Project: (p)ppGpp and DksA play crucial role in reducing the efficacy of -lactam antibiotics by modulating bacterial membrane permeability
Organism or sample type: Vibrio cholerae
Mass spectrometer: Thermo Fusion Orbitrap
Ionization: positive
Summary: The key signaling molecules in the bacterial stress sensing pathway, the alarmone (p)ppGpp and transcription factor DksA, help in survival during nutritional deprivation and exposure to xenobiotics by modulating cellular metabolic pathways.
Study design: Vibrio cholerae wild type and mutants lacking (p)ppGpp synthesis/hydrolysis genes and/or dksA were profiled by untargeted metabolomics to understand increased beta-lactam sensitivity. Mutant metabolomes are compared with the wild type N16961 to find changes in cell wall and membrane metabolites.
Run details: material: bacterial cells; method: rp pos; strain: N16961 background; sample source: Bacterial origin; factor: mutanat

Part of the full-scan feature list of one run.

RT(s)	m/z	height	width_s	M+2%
185	306.2428	3.0e3	14	-
185	336.5932	3.0e3	7	-
187	130.9651	1.3e4	7	-
187	326.0568	7.4e3	23	-
187	657.1235	7.4e3	21	-
187	129.0544	4.7e3	11	-
187	392.2877	3.8e3	19	-
187	250.1883	3.3e3	18	-
187	465.1433	3.1e3	14	-
189	165.0910	4.2e4	18	-
189	299.0618	2.2e4	170	-
189	299.0793	1.5e4	161	-
189	220.0638	1.3e4	11	-
189	203.1795	6.9e3	349	-
189	143.0815	4.9e3	46	-
189	203.1066	4.9e3	34	-
189	383.1678	4.3e3	9	-
189	211.1329	4.0e3	14	-
189	136.1202	3.7e3	23	-
189	236.2090	3.5e3	18	-
189	139.0390	3.2e3	23	-
189	334.3033	2.5e3	16	-
190	83.0857	2.4e4	158	-
190	375.1875	1.0e4	11	-
190	126.0550	6.3e3	142	-
190	86.1047	5.5e3	135	-
190	260.1605	5.0e3	7	-
190	278.1832	4.4e3	43	-
190	187.0965	3.6e3	39	-
190	151.0088	3.4e3	12	-
192	148.9758	3.3e4	11	-
192	193.1587	2.7e4	195	-
192	249.1850	1.6e4	156	-
192	313.1143	1.0e4	18	-
192	265.2526	6.4e3	177	-
192	193.1219	6.4e3	82	-
192	155.1342	4.3e3	23	-
192	159.1128	4.2e3	25	-
192	428.3817	3.2e3	32	-
194	123.1169	2.7e4	193	-
194	429.0889	1.9e4	268	-
194	299.2581	1.1e4	191	-
194	149.0449	9.0e3	96	-
194	721.2639	6.4e3	18	-
194	241.2526	4.1e3	14	-
194	175.1109	3.9e3	21	-
196	141.0910	1.2e4	28	-
196	185.1900	1.1e4	168	-
196	151.1482	7.5e3	174	-
196	223.1693	6.8e3	205	-
196	455.4072	6.5e3	53	-
196	130.0863	5.8e3	80	-
196	178.9638	4.5e3	80	-
196	131.9505	3.5e3	16	-
196	150.1125	3.5e3	37	-
197	133.0860	3.1e4	323	-
197	127.0503	1.2e4	9	-
197	227.9383	8.2e3	96	-
197	218.2196	5.4e3	122	-
197	96.0890	4.4e3	94	-
197	100.1122	4.3e3	101	-
197	258.2509	4.0e3	34	-
197	141.0659	3.7e3	18	-
197	112.0839	3.5e3	25	-
199	215.1390	4.0e4	9	-
199	119.0856	1.3e4	186	-
199	195.1224	6.0e3	12	-
199	100.0839	6.0e3	172	-
199	243.2319	4.8e3	46	-
199	142.1672	3.6e3	14	-
201	131.0703	5.1e3	138	-
201	175.1481	4.4e3	44	-
203	276.1555	1.3e4	7	-
203	129.0544	6.3e3	9	-
203	304.1505	5.9e3	7	-
203	139.1393	5.0e3	67	-
203	255.1955	4.5e3	34	-
203	152.0165	4.4e3	41	-
203	469.0991	4.3e3	39	-
205	233.1496	1.3e4	7	-
205	248.9674	9.5e3	53	-
205	464.1435	9.5e3	152	-
205	228.1707	9.5e3	11	-
205	430.0887	5.4e3	50	-
205	118.0944	4.5e3	23	-
205	321.3194	4.2e3	37	-
205	241.1798	4.1e3	19	-
205	242.2196	3.5e3	14	-
205	95.0605	3.4e3	14	-
205	240.2048	3.3e3	12	-
205	465.1282	3.3e3	9	-
205	124.1203	3.3e3	16	-
206	259.0925	1.1e4	9	-
206	346.1609	1.0e4	12	-
206	375.1875	8.6e3	9	-
206	331.2844	7.8e3	140	-
206	288.2030	7.2e3	11	-
206	303.1662	5.6e3	18	-
206	214.0897	5.6e3	167	-
206	83.0493	4.2e3	57	-
206	189.1638	3.7e3	14	-
208	157.1224	2.8e4	397	-
208	130.9652	1.6e4	46	-
208	161.0122	8.5e3	174	-
208	165.1638	5.3e3	92	-
208	177.1274	4.3e3	32	-
208	236.2090	3.7e3	25	-
208	113.0190	3.3e3	16	-
208	241.2526	3.2e3	19	-
210	306.0809	1.7e4	9	-
210	449.1133	1.6e4	326	-
210	334.1609	1.3e4	7	-
210	333.1770	1.0e4	12	-
210	373.0809	5.7e3	39	-
210	177.9923	5.6e3	46	-
210	302.1721	5.5e3	27	-
210	194.1621	4.3e3	80	-
210	203.1431	4.1e3	27	-
210	143.9969	3.4e3	28	-
210	136.1202	3.4e3	30	-
210	113.0234	3.3e3	21	-
210	194.1468	3.2e3	28	-
212	148.9758	3.6e4	18	-
212	141.1638	2.7e4	370	-
212	167.1431	1.2e4	221	-
212	659.1473	5.8e3	12	-
212	256.1601	4.6e3	32	-
213	320.3160	1.8e4	236	-
213	460.2515	1.3e4	7	-
213	374.1032	8.4e3	78	-
213	149.1325	6.5e3	168	-
213	159.1016	5.8e3	113	-
213	100.0758	5.7e3	44	-
213	169.0859	5.4e3	16	-
213	84.0809	4.1e3	18	-
213	158.1257	3.9e3	43	-
213	383.1677	3.8e3	25	-
215	71.0857	4.0e4	271	-
215	277.1799	2.1e4	195	-
215	346.0547	1.4e4	11	-
215	225.1824	6.6e3	85	-
215	265.2164	3.0e3	14	-
217	97.0649	1.4e4	401	-
217	691.1024	7.5e3	11	-
217	226.1591	6.1e3	28	-
217	223.1604	5.4e3	28	-
217	165.1274	4.8e3	133	-
217	270.2509	3.8e3	21	-
217	158.0812	3.3e3	7	-
217	197.1173	2.9e3	12	-
219	453.2144	2.0e4	7	-
219	535.1884	1.1e4	7	-
219	304.1504	1.1e4	9	-
219	141.0910	1.1e4	55	-
219	421.3221	6.1e3	53	-
219	680.1101	6.1e3	28	-
219	332.2796	5.5e3	81	-
219	256.0792	5.0e3	23	-
219	102.1278	4.2e3	23	-
219	203.0591	4.0e3	37	-
219	225.1487	3.9e3	34	-
219	138.0550	2.8e3	11	-
221	180.1363	2.0e4	7	-
221	255.1721	9.2e3	11	-
221	147.0139	6.8e3	160	-
221	140.0319	6.3e3	57	-
221	80.9480	5.6e3	55	-
221	110.0601	3.6e3	21	-
222	402.0943	2.1e4	7	-
222	217.1798	1.9e4	512	-
222	279.6898	1.0e4	7	-
222	361.2446	8.3e3	7	-
222	280.9936	6.6e3	23	-
222	442.3010	4.4e3	25	-
222	172.1414	3.9e3	18	-
224	148.9757	2.8e4	7	-
224	418.1934	2.0e4	7	-
224	234.0972	2.0e4	25	-
224	314.0918	1.9e4	5	-
224	169.0472	1.2e4	7	-
224	169.1587	1.1e4	211	-
224	139.1482	9.8e3	319	-
224	183.1016	9.7e3	58	-
224	276.1555	9.3e3	16	-
224	129.0547	8.6e3	14	-
224	115.0390	6.0e3	28	-
224	375.1014	5.1e3	67	-
224	119.0704	4.9e3	99	-
224	159.0652	4.4e3	25	-
224	201.1849	4.1e3	25	-
224	394.3470	4.0e3	27	-
224	289.2374	3.7e3	16	-
224	205.1224	3.2e3	16	-
224	250.2014	2.6e3	12	-
226	318.1661	1.3e4	7	-
226	488.0946	1.1e4	14	-
226	241.2050	4.6e3	30	-
226	229.1799	3.9e3	35	-
228	136.0618	2.4e4	9	-
228	545.6145	2.2e4	9	-
228	559.6147	9.1e3	7	-
228	107.9669	8.1e3	44	-
228	176.9845	3.5e3	16	-
229	537.6329	2.7e4	7	-
229	127.0754	1.5e4	202	-
229	548.6239	1.5e4	7	-
229	317.1820	9.3e3	18	-
229	297.2288	7.4e3	11	-
229	237.1847	5.3e3	58	-
229	405.0096	5.1e3	7	-
229	420.1074	3.6e3	12	-
229	135.0233	3.3e3	18	-
231	489.2304	3.5e4	5	-
231	303.1664	7.6e3	9	-
231	161.0961	5.5e3	73	-
231	118.0500	5.2e3	73	-
231	199.1329	4.7e3	58	-
231	163.0390	4.0e3	21	-
233	347.1927	8.4e3	27	-
233	348.1596	4.4e3	27	-
233	197.1163	2.9e3	12	-
235	353.0406	3.7e4	9	-
235	290.1710	2.5e4	7	-
235	402.1622	9.9e3	11	-
235	469.0987	5.0e3	25	-
236	219.1339	1.9e4	11	-
238	387.1222	1.6e4	11	-
238	320.1818	1.3e4	7	-
238	187.0966	3.7e3	18	-
240	902.1720	2.9e4	16	-
240	260.1605	2.3e4	11	-
240	305.0801	2.1e4	7	-
240	322.0549	1.9e4	7	-
240	267.2181	8.7e3	7	-
240	100.0839	4.5e3	23	-
240	175.1113	3.1e3	12	-
242	924.1537	1.4e4	14	-
242	476.1875	1.1e4	12	-
242	130.9652	9.6e3	16	-
242	276.1191	7.3e3	16	-
242	389.2032	6.2e3	16	-
242	174.1278	5.2e3	94	-
242	191.1795	4.0e3	57	-
242	118.0686	4.0e3	9	-
244	391.1092	2.2e4	7	-
244	129.0911	1.6e4	487	-
244	223.2057	1.3e4	273	-
244	405.1247	9.3e3	21	-
244	184.0581	7.3e3	53	-
244	422.1230	6.4e3	9	-
244	255.1722	5.6e3	21	-
244	85.0286	4.9e3	14	-
244	227.9384	4.9e3	18	-
245	173.0785	2.0e4	9	-
245	120.9809	1.1e4	20	-
245	361.1720	1.1e4	11	-
245	502.1105	8.2e3	11	-
245	84.0445	7.2e3	238	-
245	248.9674	5.0e3	16	-
245	169.0860	4.3e3	27	-
245	373.0807	4.2e3	12	-
247	376.1008	2.6e4	9	-
247	189.1234	1.4e4	14	-
247	302.1718	8.7e3	16	-
247	208.1777	7.4e3	434	-
247	316.1331	5.4e3	9	-
247	193.0288	3.7e3	21	-
247	242.2195	3.2e3	16	-
249	664.2310	4.1e4	7	-
249	195.1233	3.7e4	7	-
249	380.1372	7.5e3	7	-
249	76.0395	5.7e3	207	-
249	126.0550	4.9e3	34	-
249	455.4072	4.5e3	14	-
249	159.1016	4.3e3	21	-
249	307.1905	4.2e3	14	-
251	488.6495	3.7e4	5	-
251	290.1710	3.4e4	9	-
251	517.1783	3.3e4	7	-
251	318.1660	3.1e4	7	-
251	183.1015	8.8e3	30	-
251	288.2251	7.1e3	108	-
251	115.0391	5.5e3	12	-
251	150.1125	4.6e3	25	-
251	282.2793	4.1e3	66	-
251	253.2526	4.1e3	18	-
251	161.0960	4.0e3	16	-
252	373.2084	1.2e4	9	-
252	222.1125	6.6e3	57	-
252	80.9480	5.9e3	20	-
252	442.3011	5.8e3	14	-
254	403.1276	4.1e4	268	-
254	375.2239	3.4e4	7	-
254	601.6616	3.3e4	9	-
254	444.0672	2.5e4	7	-
254	165.1387	6.4e3	25	-
254	86.0602	6.4e3	119	-
254	135.0233	6.1e3	14	-
254	81.0172	4.7e3	11	-
256	356.1202	2.1e4	14	-
256	376.1716	1.6e4	12	-
256	227.0639	1.2e4	14	-
256	259.2268	6.8e3	236	-
256	149.9974	4.7e3	21	-
258	793.2736	4.0e4	12	-
258	345.2133	3.6e4	11	-
258	244.1656	1.4e4	12	-
258	375.1876	1.4e4	14	-
258	205.0819	8.7e3	12	-
258	163.0605	8.5e3	85	-
260	808.3570	3.6e4	7	-
260	169.1336	3.4e4	7	-
260	620.6483	2.6e4	7	-
260	404.6824	2.5e4	9	-
260	631.1535	2.4e4	7	-
260	641.6426	2.2e4	7	-
260	638.6353	2.1e4	7	-
260	646.6195	1.8e4	5	-
260	628.1447	1.8e4	9	-
260	635.1253	1.4e4	5	-
260	208.1332	1.1e4	18	-
260	657.6091	1.0e4	7	-
260	418.2299	9.1e3	12	-
260	426.9918	5.9e3	12	-
260	131.0703	4.2e3	7	-
261	635.6279	3.0e4	7	-
261	357.2497	1.3e4	14	-
261	649.6254	1.2e4	11	-
261	120.9807	9.5e3	18	-
261	642.1442	7.6e3	12	-
261	299.1265	4.4e3	19	-
261	256.1601	4.4e3	25	-
263	215.1390	2.6e4	18	-
263	405.1981	1.6e4	12	-
263	138.0550	1.0e4	12	-
263	241.1798	4.6e3	14	-
265	673.1631	2.4e4	11	-
265	463.1307	2.0e4	35	-
265	192.1383	6.7e3	14	-
265	329.1822	6.0e3	11	-
265	597.1795	5.4e3	19	-
265	420.5365	5.3e3	11	-
265	149.0961	4.6e3	11	-
267	538.1838	2.9e4	7	-
267	586.1885	1.4e4	14	-
267	332.2796	4.0e3	18	-
270	100.0758	2.3e4	9	-
270	384.5650	2.0e4	11	-
270	790.1049	1.7e4	9	-
270	922.3161	1.4e4	23	-
270	403.5385	9.2e3	9	-
270	373.2084	6.8e3	11	-
270	225.1841	6.2e3	110	-
272	403.2300	2.7e4	7	-
272	400.1651	2.3e4	9	-
272	446.2246	2.2e4	7	-
272	127.0503	1.7e4	7	-
272	411.0209	1.4e4	21	-
272	212.0530	7.1e3	39	-
272	173.0288	5.8e3	144	-
272	307.1906	4.8e3	18	-
272	150.0059	3.4e3	9	-
274	381.6382	2.6e4	9	-
274	141.0909	1.1e4	14	-
274	181.0711	8.0e3	133	-
274	248.9674	4.7e3	23	-
275	260.1605	3.8e4	7	-
275	130.9651	1.2e4	28	-
275	537.1744	9.5e3	12	-
275	419.2137	9.5e3	12	-
275	311.6873	8.8e3	9	-
275	123.0805	7.2e3	140	-
275	159.1016	5.3e3	41	-
275	227.2370	5.1e3	12	-
275	229.1799	4.8e3	18	-
277	318.2024	4.0e4	7	-
277	362.1923	3.5e4	7	-
277	221.1900	1.3e4	530	-
277	452.1335	1.3e4	9	-
277	707.1476	1.1e4	7	-
277	385.2559	9.8e3	14	-
277	361.2082	8.3e3	19	-
277	225.1851	5.9e3	41	-
277	195.1380	5.6e3	119	-
277	131.0704	4.8e3	18	-
277	174.1278	4.7e3	18	-
279	290.1711	2.3e4	7	-
279	317.1820	1.7e4	18	-
279	432.2456	1.4e4	7	-
279	286.1762	1.1e4	9	-
279	343.1977	1.0e4	7	-
279	201.1486	8.0e3	186	-
281	485.3586	3.8e4	7	-
281	417.2339	2.2e4	9	-
281	476.9249	6.7e3	25	-
281	591.7076	6.2e3	9	-
281	206.0668	5.0e3	12	-
281	253.1548	4.9e3	11	-
281	229.2163	4.1e3	19	-
283	246.1449	2.5e4	7	-
